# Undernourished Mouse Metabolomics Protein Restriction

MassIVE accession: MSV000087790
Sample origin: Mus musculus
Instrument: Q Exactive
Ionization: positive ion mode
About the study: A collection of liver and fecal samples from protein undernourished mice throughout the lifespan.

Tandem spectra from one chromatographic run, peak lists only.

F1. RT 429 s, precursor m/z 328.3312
55.0562	11
56.0515	11
57.0719	7
67.0564	10
69.0720	8
71.0876	4
72.0470	3
79.0565	8
81.0725	8
82.0674	3
83.0881	7
93.0725	5
95.0884	8
97.1043	5
107.0887	3
109.1045	3
121.1055	3
152.0125	3
271.9036	3
280.3072	12
292.3098	8
310.3197	100

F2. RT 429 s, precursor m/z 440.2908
55.0562	4
57.0355	8
57.0719	22
67.0564	4
69.0720	7
71.0877	15
81.0723	9
83.0881	5
85.1037	8
89.0621	1
95.0884	11
97.1041	3
109.1045	6
111.1201	3
123.1204	2
137.1364	1
243.2389	2
268.2717	2
299.2670	100

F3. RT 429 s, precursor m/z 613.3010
93.0727	9
95.0883	8
105.0729	12
107.0889	8
119.0890	8
126.0258	66
145.1051	8
157.1059	10
159.1213	11
171.1221	10
199.1550	13
208.0700	10
209.1386	21
213.1699	9
227.1501	19
227.1861	8
319.2510	19
337.2613	35
462.2809	100
480.2919	66
498.3036	44
516.3168	18

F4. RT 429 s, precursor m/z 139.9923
57.9368	19
58.0671	27
70.0671	6
72.0832	4
83.0628	6
98.9640	8
116.9754	100

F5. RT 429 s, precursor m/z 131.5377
69.0720	6
72.0830	1
79.0012	5
86.0990	100
87.0066	4
88.0069	85
89.1177	2
97.0125	39
99.0161	1
111.0235	1
115.9676	13
116.9754	5

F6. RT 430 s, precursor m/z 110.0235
72.9391	3
75.0002	2
78.0011	19
82.8971	2
87.0066	100
88.0067	2
96.0121	7
106.9442	2

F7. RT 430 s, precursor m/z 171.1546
55.0562	20
64.9047	2
72.0466	97
83.0881	26
89.0736	88
171.1542	100

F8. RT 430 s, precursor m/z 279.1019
61.0315	2
67.0563	4
81.0724	4
90.1171	2
93.0365	2
94.8726	2
95.0883	5
121.0316	3
149.0278	40
173.0558	7
201.0521	32
219.0632	45
279.1013	100

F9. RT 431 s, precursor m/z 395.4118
57.0720	4
58.0672	51
67.0564	2
69.0720	1
81.0724	14
84.0834	93
95.0883	3
123.1206	36
140.1474	1
256.2712	6
322.3196	6
378.3836	5
395.4113	100

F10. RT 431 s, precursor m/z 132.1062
56.0354	1
69.0720	6
79.0012	6
79.9991	2
86.0990	100
87.1023	2
88.0069	74
89.0047	45
97.0126	35
98.0103	20
106.0182	2
115.9677	14
116.9756	4
117.9630	8
118.9708	3
132.1058	2

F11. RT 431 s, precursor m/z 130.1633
51.0684	1
57.0719	8
67.0563	1
68.0033	1
74.0260	4
74.0987	11
78.0012	12
84.0467	1
84.0834	3
86.0089	2
87.0067	53
88.1148	42
96.0122	4
110.9966	1
112.0795	1
113.9672	9
130.1631	100

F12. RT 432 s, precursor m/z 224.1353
56.9442	13
58.0671	16
60.0828	8
72.9394	9
79.0567	24
90.9505	4
91.0570	21
93.0727	73
95.0521	5
97.9718	17
105.0479	3
113.9672	51
119.0529	7
121.0684	22
131.9783	12
141.9629	28
155.9796	10
159.9740	32
165.0596	38
177.9616	4
200.9779	7
224.1349	100

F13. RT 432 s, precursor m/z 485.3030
57.0355	8
57.0718	25
67.0566	4
69.0722	6
71.0877	17
81.0722	10
83.0880	9
85.1038	7
95.0883	10
97.1039	4
98.9873	20
109.1047	4
151.0794	7
152.0836	3
155.0151	12
170.1261	3
185.8636	3
313.2832	100
380.6805	4
393.2501	3
434.6713	3
449.2788	7

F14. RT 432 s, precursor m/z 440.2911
55.0562	3
57.0355	8
57.0718	23
62.0621	4
67.0563	5
69.0720	5
71.0877	16
81.0723	8
83.0880	4
85.1037	9
89.0624	1
95.0884	10
97.1039	2
103.0783	1
109.1046	5
111.1200	1
123.1208	2
243.2395	2
268.2712	4
299.2670	100
422.2786	1

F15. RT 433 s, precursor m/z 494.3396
58.0673	3
60.0829	16
67.0560	4
69.0722	3
71.0750	5
81.0724	5
82.0672	3
83.0882	4
86.0990	44
92.9719	3
95.0883	5
95.9554	3
98.9873	3
104.1102	100
105.0737	3
107.0891	3
121.1051	4
125.0037	27
149.1003	4
184.0789	86
476.3313	5
494.3407	31

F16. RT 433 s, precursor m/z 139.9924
55.0310	4
57.9368	27
58.0672	34
69.0720	5
70.0673	13
72.0830	5
74.0169	4
83.0627	13
111.9712	4
116.9755	100

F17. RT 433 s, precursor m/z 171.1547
55.0562	20
72.0466	100
83.0880	28
89.0736	83
144.9710	3
171.1544	97

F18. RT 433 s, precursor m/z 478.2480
66.0841	6
69.0720	7
81.0723	11
107.0890	8
149.1006	16
165.0960	14
179.0755	11
179.9874	23
189.1330	8
417.1904	10
435.2043	54
442.3525	13
478.2483	100

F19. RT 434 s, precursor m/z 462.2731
57.0718	14
69.0719	8
70.9756	5
71.0879	8
81.0723	11
83.0880	8
93.0729	5
120.9698	21
149.1011	30
150.1043	7
164.0133	11
164.0526	5
175.1163	7
189.1332	15
190.1364	6
195.0090	14
203.1505	6
204.9175	5
299.2664	46
401.2208	24
419.2296	100
462.2735	71

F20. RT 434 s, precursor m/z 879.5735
57.0355	5
57.0719	13
62.0621	25
67.0564	2
69.0721	7
71.0878	12
81.0723	4
83.0880	4
85.1038	5
95.0884	5
109.1044	6
234.8660	2
268.2715	8
299.2672	100
355.4307	2
379.2365	4
422.2787	25
440.2902	51
629.6226	3

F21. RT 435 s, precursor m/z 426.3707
55.0561	2
57.0355	4
57.0721	2
60.0828	11
66.0301	2
69.0720	2
81.0725	2
83.0882	3
85.0310	100
109.1044	2
144.1066	2
367.2930	2
426.3705	54

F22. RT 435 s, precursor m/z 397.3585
55.0560	7
69.0720	19
81.0724	10
83.0879	9
95.0882	7
107.0894	5
119.0896	8
135.0845	100
149.1011	8
160.0933	6
161.1009	38
175.1170	93
187.1173	7
189.1331	42
203.0352	4
397.3597	20

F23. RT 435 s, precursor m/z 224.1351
56.9442	8
58.0671	15
60.0828	8
72.9394	6
77.0410	3
79.0567	19
91.0569	18
93.0727	67
95.0520	5
97.9717	10
113.9672	40
119.0527	7
121.0684	23
131.9782	6
141.9630	23
155.9795	6
156.9875	3
159.9740	24
165.0596	36
177.9617	5
200.9781	5
224.1348	100

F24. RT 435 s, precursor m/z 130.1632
53.9570	1
57.0718	9
73.0938	1
74.0259	5
74.0986	13
78.0011	16
83.9886	1
84.0833	3
85.0673	1
86.0090	2
86.0993	2
87.0067	72
88.1147	50
96.0122	6
113.9670	13
130.1631	100

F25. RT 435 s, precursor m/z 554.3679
55.0562	4
67.0564	4
69.0720	9
79.0567	4
81.0722	4
83.0882	5
95.0883	12
123.0840	12
126.0257	52
135.0845	5
151.0800	100
161.1013	5
175.1172	8
177.0962	7
189.1338	6
191.1124	24
205.1281	7
411.3358	5
416.2954	8
429.3447	9
536.3521	5
554.3684	5

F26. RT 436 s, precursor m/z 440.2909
55.0561	2
57.0355	5
57.0719	17
62.0621	26
67.0564	4
69.0720	5
71.0877	12
81.0723	7
83.0880	3
85.1039	6
95.0884	8
97.1040	3
98.9873	4
109.1045	4
123.1204	2
155.0151	4
216.0698	2
268.2711	10
299.2670	100
379.2354	7
422.2792	7
440.2897	3

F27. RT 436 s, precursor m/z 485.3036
54.9463	3
57.0719	27
67.0566	3
69.0719	5
71.0879	19
75.1093	3
80.9856	3
81.0723	9
83.0880	6
85.1035	9
95.0884	13
98.9872	17
109.1045	4
111.1208	4
151.0799	10
155.0150	12
188.9420	4
313.2831	100
372.1131	4
449.2822	7
464.3524	4

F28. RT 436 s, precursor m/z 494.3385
55.0562	4
60.0828	19
69.0719	4
71.0749	4
81.0723	7
86.0992	46
98.9872	6
104.1103	100
120.9053	3
121.1044	4
125.0036	27
149.1007	6
184.0791	91
195.9513	5
213.8854	4
213.9627	22
226.9480	6
269.9907	13
294.8179	4
326.6761	4
476.3272	10
494.3378	38

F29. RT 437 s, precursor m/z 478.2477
55.0561	6
57.0352	4
67.0564	14
69.0720	7
81.0723	11
83.0880	3
95.0883	12
105.0733	3
107.0887	5
109.1043	4
118.9172	4
121.1049	4
149.1004	7
161.9768	4
165.0967	4
179.0754	4
189.1323	7
272.7396	4
337.2831	38
417.1926	7
435.2037	56
478.2468	100

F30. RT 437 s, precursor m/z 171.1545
55.0562	19
68.9249	3
72.0466	99
83.0880	25
89.0737	96
164.1854	3
171.1544	100

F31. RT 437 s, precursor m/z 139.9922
55.0311	8
57.9367	27
58.0671	46
69.0718	6
70.0675	10
81.0721	5
83.0627	14
116.9755	100

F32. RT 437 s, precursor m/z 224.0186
56.9443	15
58.0671	20
60.0828	11
72.9391	12
73.0670	4
79.0566	33
91.0570	31
93.0727	100
95.0520	7
97.9717	18
103.0575	4
105.0479	6
113.9671	66
119.0527	13
121.0685	33
131.9781	14
141.9629	36
155.9795	9
159.9740	38
165.0596	54
177.9621	6
200.9782	8

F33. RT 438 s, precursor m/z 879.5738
57.0354	5
57.0719	17
62.0621	37
67.0563	3
69.0720	6
71.0878	12
81.0723	4
83.0882	5
85.1037	9
95.0886	13
97.1042	3
98.9869	3
109.1049	3
155.0158	4
268.2714	13
299.2673	100
379.2349	5
422.2786	48
440.2900	81
564.7670	3
574.7316	3
609.5323	3

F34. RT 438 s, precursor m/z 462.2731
57.0719	14
69.0721	7
71.0877	8
81.0723	6
84.0471	6
85.1039	6
95.0882	8
109.1049	6
119.0890	8
120.9698	19
130.0538	11
146.0029	5
149.1005	15
195.0089	12
206.8981	5
221.9305	6
265.2569	5
299.2662	30
363.8192	5
401.2186	38
419.2294	100
462.2725	60

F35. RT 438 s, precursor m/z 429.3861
55.0561	2
69.0719	5
81.0723	4
83.0881	4
93.0727	6
95.0884	3
97.1042	2
105.0731	4
109.1044	3
119.0894	2
121.1052	8
123.0841	3
123.1204	3
149.1007	100
151.0800	20
174.1092	9
175.1170	16
189.1331	53
191.1119	4
203.1492	8
205.1283	3
411.3753	8

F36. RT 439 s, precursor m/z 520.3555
54.0796	1
60.0827	5
64.9896	1
69.0722	1
81.0724	2
86.0990	23
95.0888	1
104.1099	2
125.0034	16
184.0789	100
217.8442	1
303.8611	1
475.3716	1
520.3536	3

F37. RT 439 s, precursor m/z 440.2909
57.0355	4
57.0718	18
62.0621	27
67.0564	4
69.0721	6
71.0877	14
81.0723	4
83.0881	4
85.1037	6
95.0885	10
98.9872	3
109.1044	4
123.1203	2
155.0155	2
216.0704	4
268.2714	9
299.2670	100
327.8896	2
379.2352	9
384.7398	2
422.2795	6
440.2890	2

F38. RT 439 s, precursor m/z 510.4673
55.0561	2
69.0720	5
81.0723	6
83.0880	3
93.0726	3
95.0884	5
97.1038	2
109.1045	3
121.1044	3
123.1204	2
149.1007	93
151.0804	8
174.1084	2
175.1172	11
189.1331	100
191.1124	5
203.1495	11
205.1265	2
329.2951	2
411.3740	43
429.3391	2
429.3900	4

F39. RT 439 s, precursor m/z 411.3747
55.0560	3
57.0718	3
69.0720	7
81.0725	5
83.0881	4
91.0570	2
93.0727	5
95.0884	4
97.1042	3
105.0728	2
109.1045	2
111.1200	2
121.1052	5
149.1006	100
160.0934	2
163.1169	3
174.1092	13
175.1171	21
188.1257	2
189.1332	87
203.1490	9
411.3742	16

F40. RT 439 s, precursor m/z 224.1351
56.9442	13
58.0671	14
60.0828	10
72.9393	9
73.0669	3
79.0566	23
91.0570	18
93.0727	66
95.0519	5
97.9717	12
105.0480	3
113.9672	51
119.0529	8
121.0686	22
131.9782	11
141.9629	24
155.9793	5
159.9741	26
165.0597	40
177.9618	3
200.9789	6
224.1349	100

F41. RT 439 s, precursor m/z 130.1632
57.0718	9
65.9945	1
74.0259	6
74.0987	13
78.0011	14
84.0831	2
86.0089	1
86.0986	2
87.0067	59
88.1147	45
96.0122	3
102.0944	2
108.9611	2
113.9672	11
130.1630	100

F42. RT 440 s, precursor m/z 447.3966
55.0561	3
57.0718	2
69.0719	6
71.0878	2
81.0724	4
83.0879	4
93.0727	5
95.0883	4
97.1035	2
105.0734	3
109.1047	2
111.1201	3
121.1046	5
144.1564	2
149.1006	100
174.1097	8
175.1171	12
188.1255	2
189.1331	73
203.1500	8
355.3124	2
411.3726	11

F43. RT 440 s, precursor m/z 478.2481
55.0562	7
67.0563	14
69.0720	15
81.0723	20
93.0727	8
95.0882	13
95.9088	5
109.1045	9
116.9066	6
149.1003	9
165.0960	10
263.7891	6
337.2840	64
417.1924	9
435.2035	52
460.3615	7
478.2475	100

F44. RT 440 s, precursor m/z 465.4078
69.0720	6
81.0722	4
83.0880	4
93.0727	5
95.0883	5
97.1043	3
105.0729	2
109.1044	2
119.0891	2
121.1047	5
135.0842	2
149.1006	100
150.1040	5
174.1095	7
175.1165	11
178.1706	2
189.1332	86
191.1121	4
203.1492	8
347.2201	2
411.3765	16
427.1403	3

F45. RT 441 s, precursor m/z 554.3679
57.0718	4
67.0564	5
69.0722	5
81.0723	5
83.0880	4
95.0885	10
107.0890	4
123.0840	11
126.0258	47
151.0801	100
161.1017	4
175.1170	10
177.0965	5
189.1330	8
191.1126	23
205.1290	4
404.2951	5
411.3367	6
416.2924	6
429.3486	10
536.3582	5
554.3688	3

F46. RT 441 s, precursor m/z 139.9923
57.0467	5
57.9367	22
58.0308	16
58.0671	30
69.0720	5
70.0672	9
81.0473	8
83.0629	13
98.0743	48
99.0582	12
116.9755	100
122.0748	16

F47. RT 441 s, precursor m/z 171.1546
55.0562	17
72.0466	92
72.0829	4
83.0880	27
89.0736	83
136.8222	3
146.0945	3
171.1544	100

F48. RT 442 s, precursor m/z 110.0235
68.0516	3
69.0469	8
72.9392	2
78.0011	18
83.0630	2
87.0067	100
88.0074	3
90.9507	3
93.0477	2
96.0124	5

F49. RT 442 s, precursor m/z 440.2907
57.0355	5
57.0719	28
62.0621	31
67.0564	3
69.0721	6
71.0877	22
81.0722	7
83.0880	4
85.1038	11
95.0884	13
98.9871	5
109.1047	4
123.1205	3
124.0199	2
155.0155	7
216.0693	3
225.2272	2
268.2715	13
299.2670	100
379.2362	7
422.2795	6
440.2888	3

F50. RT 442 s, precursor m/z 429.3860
55.0562	2
69.0721	5
79.0565	2
81.0725	5
83.0880	2
91.0569	1
93.0726	5
95.0885	3
97.1041	2
105.0730	3
109.1047	1
121.1047	5
123.1206	1
137.1365	2
149.1007	100
163.1162	2
174.1092	10
175.1171	11
189.1332	69
203.1494	10
411.3755	8
429.3864	2

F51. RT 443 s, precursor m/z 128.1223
55.0561	2
58.0671	7
59.0623	6
68.0517	4
70.0673	49
82.0675	3
83.0629	2
83.0885	1
84.0835	2
85.0786	17
86.0627	9
87.0942	1
94.0675	2
100.0788	2
100.0898	4
111.0586	2
111.0950	100
128.1221	13

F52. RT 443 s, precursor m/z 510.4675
69.0719	3
79.0567	1
81.0723	3
83.0881	3
95.0884	3
97.1042	1
109.1045	1
111.1203	2
121.1047	2
123.1207	2
137.1365	1
149.1006	65
163.1169	2
165.0968	1
174.1090	4
175.1167	8
189.1331	100
203.1492	12
329.2924	2
355.3109	1
411.3739	33
429.3852	7

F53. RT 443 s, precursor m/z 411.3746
55.0562	3
69.0720	7
81.0722	4
83.0880	3
93.0727	3
95.0883	4
105.0730	2
121.1048	3
137.1367	2
149.1006	84
159.0855	2
160.0931	3
161.1007	2
161.1373	2
163.1168	2
173.1011	2
174.1091	14
175.1170	20
188.1252	2
189.1331	100
203.1493	12
411.3740	17

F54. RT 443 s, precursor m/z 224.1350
56.9443	8
58.0671	13
60.0827	8
72.9392	7
79.0566	20
91.0569	13
93.0727	56
95.0520	4
97.9718	11
105.0475	3
113.9671	38
119.0528	7
121.0684	17
131.9783	6
141.9632	22
155.9796	7
156.9875	3
159.9741	23
165.0596	31
177.9618	4
200.9786	8
224.1348	100

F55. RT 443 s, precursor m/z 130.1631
55.0559	3
57.0718	10
59.0624	9
70.0673	6
71.0625	2
72.0465	6
72.0830	49
74.0258	6
74.0985	11
78.0011	10
85.0786	17
86.0089	3
86.0868	2
86.0989	1
87.0067	48
87.0943	11
88.1147	42
96.0123	2
113.0744	17
113.1108	6
113.9674	9
130.1630	100

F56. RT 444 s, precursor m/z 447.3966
55.0561	2
69.0720	6
79.0568	2
81.0725	4
83.0881	3
83.9857	2
91.0570	2
93.0726	6
95.0884	5
105.0732	3
109.1051	3
111.1205	2
121.1049	6
133.1053	2
137.1364	2
149.1007	100
174.1094	11
175.1167	15
189.1332	84
203.1496	8
392.0836	2
411.3734	10

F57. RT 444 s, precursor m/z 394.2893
55.0561	12
67.0564	21
69.0720	31
76.0239	8
79.0565	12
81.0723	100
83.0880	10
93.0727	35
95.0884	65
97.1041	7
105.0732	7
107.0888	36
109.1045	38
119.0894	11
121.1049	35
122.0307	54
123.1204	25
135.1210	19
137.1366	9
149.1369	27
163.1530	12
191.1854	7

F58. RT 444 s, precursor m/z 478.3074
55.0562	12
62.0621	36
67.0564	30
69.0721	17
79.0566	8
81.0724	26
83.0879	8
91.0570	9
93.0727	12
95.0882	20
98.9871	8
104.1101	8
107.0887	8
109.1044	9
121.1048	9
125.0038	6
165.0962	17
263.2448	6
306.2891	10
337.2834	100
435.2048	7
460.2943	7

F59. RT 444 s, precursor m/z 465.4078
69.0719	6
73.0886	5
81.0722	6
93.0728	5
95.0888	6
105.0726	5
147.0794	5
149.1006	98
150.1041	5
174.1095	10
175.1169	15
189.1331	100
190.1369	9
203.1484	11
274.9293	5
297.9708	6
392.3028	7
411.3743	14

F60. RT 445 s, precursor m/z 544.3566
60.0829	19
71.0752	7
86.0990	56
91.0570	3
98.9871	3
104.1101	100
125.0036	25
184.0790	95
397.9265	3
506.9256	3
526.3452	7
544.3547	28

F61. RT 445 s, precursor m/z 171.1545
55.0561	20
72.0466	97
83.0880	24
85.1009	3
89.0737	87
100.1150	4
114.1544	3
171.1544	100

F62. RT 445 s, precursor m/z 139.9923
52.0711	3
53.9688	3
57.9368	24
58.0671	33
68.9557	4
69.0719	6
83.0629	13
94.0272	4
98.9647	5
116.9754	100
123.0845	5

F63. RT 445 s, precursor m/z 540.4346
55.0560	6
69.0721	11
74.0260	6
130.0687	11
144.0849	27
156.0860	9
158.1017	6
167.0780	17
168.0855	29
170.1011	5
182.1022	9
184.1176	8
185.0763	9
273.2826	5
352.3098	27
354.3244	12
364.3111	14
366.3264	48
381.3374	19
392.3065	14
523.4050	100
540.4333	27
